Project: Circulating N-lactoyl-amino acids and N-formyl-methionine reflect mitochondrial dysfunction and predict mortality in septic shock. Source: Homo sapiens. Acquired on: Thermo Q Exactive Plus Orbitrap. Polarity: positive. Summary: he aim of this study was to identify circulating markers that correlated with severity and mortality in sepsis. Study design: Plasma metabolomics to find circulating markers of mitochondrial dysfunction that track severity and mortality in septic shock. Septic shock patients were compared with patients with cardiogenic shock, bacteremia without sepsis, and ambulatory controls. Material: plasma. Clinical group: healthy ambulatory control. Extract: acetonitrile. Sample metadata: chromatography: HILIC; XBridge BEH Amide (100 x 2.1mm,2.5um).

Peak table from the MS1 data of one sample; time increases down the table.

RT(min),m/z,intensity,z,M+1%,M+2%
2.04,460.311,7.2e4,-,-,-
2.04,532.338,5.9e4,-,-,-
2.04,442.160,5.5e4,-,-,-
2.04,173.078,5.0e4,-,-,-
2.04,497.235,4.1e4,-,-,-
2.06,570.356,4.5e5,1,32,-
2.06,564.358,3.2e5,1,30,-
2.06,151.096,2.9e5,-,-,-
2.06,72.081,2.2e5,-,-,-
2.06,244.191,2.1e5,-,-,-
2.06,226.180,2.0e5,-,-,-
2.06,904.590,1.5e5,-,-,-
2.06,349.183,1.4e5,-,-,-
2.06,538.387,1.3e5,-,-,-
2.06,284.178,1.2e5,-,-,-
2.06,815.691,9.4e4,-,-,-
2.06,453.210,9.0e4,-,-,-
2.06,199.108,8.7e4,-,-,-
2.06,314.147,8.5e4,-,-,-
2.06,522.388,8.5e4,-,-,-
2.06,155.081,7.6e4,-,-,-
2.06,437.235,6.9e4,-,-,-
2.06,806.470,6.8e4,-,-,-
2.06,564.306,6.7e4,-,-,-
2.06,525.415,5.5e4,-,-,-
2.08,212.118,1.9e5,-,-,-
2.08,608.386,1.2e5,-,-,-
2.08,328.204,1.1e5,-,-,-
2.08,165.066,9.0e4,-,-,-
2.08,478.196,8.7e4,-,-,-
2.08,196.133,7.8e4,-,-,-
2.08,243.134,6.1e4,-,-,-
2.08,137.063,5.5e4,-,-,-
2.08,788.670,5.5e4,-,-,-
2.08,517.311,4.8e4,-,-,-
2.10,143.118,9.5e4,-,-,-
2.10,415.254,8.9e4,-,-,-
2.10,168.123,8.4e4,-,-,-
2.10,198.112,5.8e4,-,-,-
2.12,116.071,3.7e5,-,-,-
2.12,125.000,3.6e5,-,-,-
2.12,352.165,1.0e5,-,-,-
2.12,401.200,7.1e4,-,-,-
2.12,119.086,6.9e4,-,-,-
2.12,162.076,4.0e4,-,-,-
2.12,304.231,4.0e4,-,-,-
2.12,217.107,3.9e4,-,-,-
2.14,86.096,3.1e5,-,-,-
2.14,98.984,2.8e5,-,-,-
2.14,343.267,2.6e5,-,-,-
2.14,478.330,2.5e5,-,-,-
2.14,658.286,2.0e5,-,-,-
2.14,333.144,9.5e4,-,-,-
2.14,552.402,8.8e4,1,54,-
2.14,279.159,7.1e4,-,-,-
2.14,494.362,6.6e4,-,-,-
2.14,102.055,5.7e4,-,-,-
2.14,351.236,5.0e4,-,-,-
2.16,569.342,7.3e5,-,-,-
2.16,193.097,6.2e5,1,11,-
2.16,550.387,2.4e5,1,32,-
2.16,154.069,1.8e5,-,-,-
2.16,506.360,1.7e5,-,-,-
2.16,410.217,1.2e5,-,-,-
2.16,520.287,9.4e4,-,-,-
2.16,880.590,8.0e4,-,-,-
2.16,393.190,6.4e4,-,-,-
2.16,808.486,6.2e4,-,-,-
2.16,615.243,4.9e4,-,-,-
2.16,354.264,4.6e4,-,-,-
2.16,135.047,4.0e4,-,-,-
2.16,134.117,3.5e4,-,-,-
2.18,496.370,4.6e5,-,-,-
2.18,130.159,2.1e5,-,-,-
2.18,240.165,5.3e4,-,-,-
2.18,438.250,5.1e4,-,-,-
2.18,71.073,4.6e4,-,-,-
2.20,104.071,5.4e5,-,-,-
2.20,125.000,3.2e5,-,-,-
2.20,520.372,2.1e5,-,-,-
2.20,524.404,1.5e5,-,-,-
2.20,268.191,1.1e5,-,-,-
2.20,574.317,9.9e4,-,-,-
2.20,462.202,8.4e4,-,-,-
2.20,155.070,5.7e4,-,-,-
2.20,110.183,5.3e4,-,-,-
2.20,85.028,5.1e4,-,-,-
2.22,548.371,3.8e5,1,27,-
2.22,330.264,3.5e5,-,-,-
2.22,340.248,2.9e5,1,28,16
2.22,496.280,2.5e5,-,-,-
2.22,572.370,1.5e5,-,-,-
2.22,659.290,9.5e4,-,-,-
2.22,123.047,7.9e4,-,-,-
2.22,124.997,4.2e4,-,-,-
2.22,444.369,4.1e4,-,-,-
2.22,118.065,3.5e4,-,-,-
2.24,503.295,3.5e5,-,-,-
2.24,496.463,1.1e5,-,-,-
2.24,128.070,7.9e4,-,-,-
2.24,511.393,6.7e4,-,-,-
2.24,484.366,5.8e4,-,-,-
2.24,167.073,4.7e4,-,-,-
2.26,496.389,4.1e5,1,32,-
2.26,130.159,2.8e5,-,-,-
2.26,205.122,2.7e5,-,-,-
2.26,86.096,2.3e5,-,-,-
2.26,497.373,2.1e5,-,-,-
2.26,524.412,2.0e5,-,-,-
2.26,536.371,9.9e4,-,-,-
2.26,524.423,7.8e4,-,-,-
2.26,496.184,6.7e4,-,-,-
2.26,130.587,6.3e4,-,-,-
2.26,131.090,6.2e4,-,-,-
2.26,159.970,5.2e4,-,-,-
2.26,164.074,4.6e4,-,-,-
2.28,543.326,9.2e5,-,-,-
2.28,317.251,5.3e5,-,-,-
2.28,438.297,2.4e5,-,-,-
2.28,496.399,2.2e5,-,-,-
2.28,495.967,1.8e5,1,30,-
2.28,222.149,1.6e5,-,-,-
2.28,500.351,1.5e5,-,-,-
2.28,528.309,1.4e5,-,-,-
2.28,110.183,8.4e4,-,-,-
2.28,124.334,7.7e4,-,-,-
2.28,169.170,6.8e4,-,-,-
2.28,110.060,6.6e4,-,-,-
2.28,213.123,5.8e4,-,-,-
2.28,93.021,5.4e4,-,-,-
2.28,140.011,5.4e4,-,-,-
2.28,974.627,5.1e4,-,-,-
2.28,104.108,5.0e4,-,-,-
2.28,170.100,4.6e4,-,-,-
2.30,580.409,3.6e5,1,46,-
2.30,496.410,1.5e5,-,-,-
2.30,583.427,1.4e5,-,-,-
2.30,504.344,1.2e5,-,-,-
2.30,532.339,6.3e4,-,-,-
2.30,497.712,4.6e4,-,-,-
2.30,115.095,4.2e4,-,-,-
2.32,578.392,8.6e5,1,38,-
2.32,508.376,7.3e5,-,-,-
2.32,520.381,3.3e5,1,30,-
2.32,504.306,1.5e5,-,-,-
2.32,522.223,8.4e4,-,-,-
2.32,167.056,8.3e4,-,-,-
2.32,530.321,7.1e4,-,-,-
2.32,414.321,6.8e4,-,-,-
2.32,71.072,6.7e4,-,-,-
2.32,520.207,5.4e4,-,-,-
2.32,110.295,4.8e4,-,-,-
2.32,440.337,4.2e4,-,-,-
2.32,127.031,4.1e4,-,-,-
2.34,508.340,4.1e5,1,37,-
2.34,169.097,4.1e5,-,-,-
2.34,520.299,3.5e5,-,-,-
2.34,241.162,3.1e5,-,-,-
2.34,558.295,2.6e5,1,38,-
2.34,124.083,2.5e5,-,-,-
2.34,136.039,2.5e5,-,-,-
2.34,329.251,2.4e5,-,-,-
2.34,510.393,2.0e5,-,-,-
2.34,989.656,1.9e5,1,56,-
2.34,963.640,1.5e5,1,57,-
2.34,154.050,1.1e5,-,-,-
2.34,520.287,1.1e5,-,-,-
2.34,110.184,8.9e4,-,-,-
2.34,130.083,8.2e4,-,-,-
2.34,177.066,7.6e4,-,-,-
2.34,506.326,6.9e4,-,-,-
2.34,479.327,6.6e4,-,-,-
2.34,178.035,6.3e4,-,-,-
2.34,97.040,6.1e4,-,-,-
2.34,553.380,6.0e4,-,-,-
2.34,175.048,5.9e4,-,-,-
2.34,900.799,5.8e4,-,-,-
2.34,327.008,5.3e4,-,-,-
2.34,410.291,4.9e4,-,-,-
2.34,118.068,4.0e4,-,-,-
2.36,350.232,1.9e5,1,19,-
2.36,977.654,1.2e5,-,-,-
2.36,183.113,1.1e5,-,-,-
2.36,104.104,1.1e5,-,-,-
2.36,251.128,9.2e4,-,-,-
2.36,456.299,5.7e4,-,-,-
2.36,162.055,5.0e4,-,-,-
2.36,109.101,4.7e4,-,-,-
2.36,124.209,4.2e4,-,-,-
2.36,284.116,4.2e4,-,-,-
2.38,973.625,9.4e4,-,-,-
2.38,536.296,8.1e4,-,-,-
2.38,127.087,6.3e4,-,-,-
2.38,777.985,5.3e4,-,-,-
2.38,339.236,4.0e4,-,-,-
2.38,177.112,3.7e4,-,-,-
2.40,72.081,1.7e5,-,-,-
2.40,241.093,1.1e5,-,-,-
2.40,151.061,9.6e4,-,-,-
2.40,552.377,8.5e4,-,-,-
